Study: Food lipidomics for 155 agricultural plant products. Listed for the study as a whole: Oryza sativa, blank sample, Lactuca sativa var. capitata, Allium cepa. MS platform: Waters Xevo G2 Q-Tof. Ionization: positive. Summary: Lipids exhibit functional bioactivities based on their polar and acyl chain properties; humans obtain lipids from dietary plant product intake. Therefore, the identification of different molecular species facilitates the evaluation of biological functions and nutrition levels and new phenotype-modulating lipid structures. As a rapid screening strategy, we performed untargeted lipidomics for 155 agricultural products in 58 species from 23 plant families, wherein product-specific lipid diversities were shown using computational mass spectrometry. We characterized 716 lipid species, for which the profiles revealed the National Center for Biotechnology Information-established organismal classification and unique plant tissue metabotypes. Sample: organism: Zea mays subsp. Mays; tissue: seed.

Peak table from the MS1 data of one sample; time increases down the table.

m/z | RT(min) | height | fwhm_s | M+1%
211.170 | 0.47 | 9.4e2 | 2 | -
137.097 | 0.47 | 8.3e2 | 1 | -
227.194 | 0.47 | 8.1e2 | 2 | -
255.119 | 0.47 | 6.1e2 | 2 | -
260.152 | 0.48 | 1.2e3 | 1 | -
205.150 | 0.48 | 8.2e2 | 2 | -
318.192 | 0.48 | 7.5e2 | 1 | -
181.122 | 0.48 | 6.6e2 | 9 | -
253.186 | 0.48 | 5.7e2 | 2 | -
115.078 | 0.48 | 9.1e2 | 3 | -
243.124 | 0.48 | 8.6e2 | 4 | -
237.177 | 0.48 | 7.7e2 | 3 | -
153.088 | 0.48 | 7.4e2 | 3 | -
369.210 | 0.48 | 8.4e2 | 3 | -
229.109 | 0.48 | 7.8e2 | 14 | -
143.072 | 0.48 | 5.7e2 | 4 | -
269.246 | 0.49 | 1.0e3 | 2 | -
195.101 | 0.49 | 8.0e2 | 11 | -
258.136 | 0.49 | 6.4e2 | 3 | -
302.204 | 0.49 | 5.6e2 | 4 | -
288.178 | 0.49 | 1.0e3 | 1 | -
141.096 | 0.49 | 8.8e2 | 2 | -
103.954 | 0.49 | 8.7e2 | 4 | -
269.175 | 0.49 | 7.4e2 | 4 | -
296.200 | 0.49 | 6.5e2 | 2 | -
137.101 | 0.50 | 5.9e2 | 2 | -
171.102 | 0.51 | 1.2e3 | 8 | -
271.189 | 0.51 | 6.9e2 | 2 | -
251.132 | 0.51 | 6.1e2 | 3 | -
265.141 | 0.51 | 5.8e2 | 2 | -
173.116 | 0.51 | 5.6e2 | 5 | -
241.147 | 0.51 | 1.1e3 | 4 | -
234.134 | 0.51 | 8.5e2 | 2 | -
153.092 | 0.51 | 7.0e2 | 4 | -
215.128 | 0.51 | 6.8e2 | 3 | -
137.096 | 0.51 | 6.3e2 | 6 | -
351.249 | 0.52 | 1.2e3 | 7 | -
274.164 | 0.52 | 1.0e3 | 6 | -
293.168 | 0.52 | 6.1e2 | 3 | -
188.966 | 0.52 | 5.9e2 | 2 | -
275.200 | 0.52 | 5.5e2 | 4 | -
157.087 | 0.52 | 1.2e3 | 12 | -
251.165 | 0.52 | 8.7e2 | 4 | -
251.192 | 0.52 | 8.2e2 | 1 | -
207.171 | 0.52 | 7.7e2 | 2 | -
223.094 | 0.52 | 7.5e2 | 2 | -
229.142 | 0.53 | 1.3e3 | 7 | -
229.195 | 0.53 | 8.7e2 | 2 | -
101.060 | 0.53 | 6.7e2 | 3 | -
141.092 | 0.53 | 1.2e3 | 3 | -
199.094 | 0.53 | 9.3e2 | 3 | -
225.151 | 0.53 | 6.9e2 | 8 | -
267.142 | 0.53 | 6.1e2 | 4 | -
205.086 | 0.54 | 9.6e2 | 3 | -
318.194 | 0.54 | 7.7e2 | 3 | -
225.110 | 0.54 | 7.6e2 | 4 | -
111.081 | 0.54 | 5.7e2 | 3 | -
211.135 | 0.55 | 1.9e3 | 7 | -
223.132 | 0.55 | 1.0e3 | 3 | -
109.068 | 0.55 | 9.0e2 | 2 | -
243.123 | 0.55 | 5.8e2 | 4 | -
251.128 | 0.55 | 5.7e2 | 3 | -
209.118 | 0.55 | 1.6e3 | 14 | -
201.113 | 0.55 | 1.1e3 | 7 | -
255.165 | 0.55 | 8.0e2 | 2 | -
193.146 | 0.55 | 7.6e2 | 3 | -
269.251 | 0.55 | 7.4e2 | 3 | -
115.075 | 0.55 | 6.0e2 | 2 | -
281.133 | 0.55 | 5.7e2 | 3 | -
193.125 | 0.55 | 9.2e2 | 4 | -
404.300 | 0.55 | 7.6e2 | 2 | -
229.104 | 0.55 | 5.6e2 | 2 | -
113.061 | 0.56 | 7.3e2 | 8 | -
227.202 | 0.56 | 6.5e2 | 5 | -
255.196 | 0.56 | 5.7e2 | 3 | -
245.136 | 0.56 | 1.3e3 | 3 | -
288.181 | 0.56 | 1.1e3 | 2 | -
304.176 | 0.56 | 7.6e2 | 4 | -
139.076 | 0.57 | 8.3e2 | 10 | -
101.062 | 0.57 | 6.1e2 | 4 | -
267.156 | 0.57 | 1.4e3 | 2 | -
195.131 | 0.57 | 9.2e2 | 2 | -
272.163 | 0.57 | 7.4e2 | 2 | -
283.151 | 0.57 | 6.3e2 | 2 | -
237.181 | 0.57 | 6.0e2 | 5 | -
171.149 | 0.58 | 1.2e3 | 16 | -
197.148 | 0.58 | 7.9e2 | 3 | -
141.086 | 0.58 | 6.4e2 | 2 | -
369.260 | 0.58 | 9.4e2 | 6 | -
199.165 | 0.58 | 6.9e2 | 2 | -
267.122 | 0.58 | 6.4e2 | 1 | -
165.091 | 0.58 | 6.4e2 | 7 | -
313.242 | 0.58 | 5.8e2 | 3 | -
239.129 | 0.59 | 9.1e2 | 3 | -
185.081 | 0.59 | 5.7e2 | 9 | -
157.087 | 0.59 | 9.9e2 | 8 | -
251.125 | 0.59 | 6.4e2 | 4 | -
211.095 | 0.59 | 6.1e2 | 3 | -
193.119 | 0.60 | 7.1e2 | 4 | -
204.137 | 0.60 | 1.1e3 | 3 | -
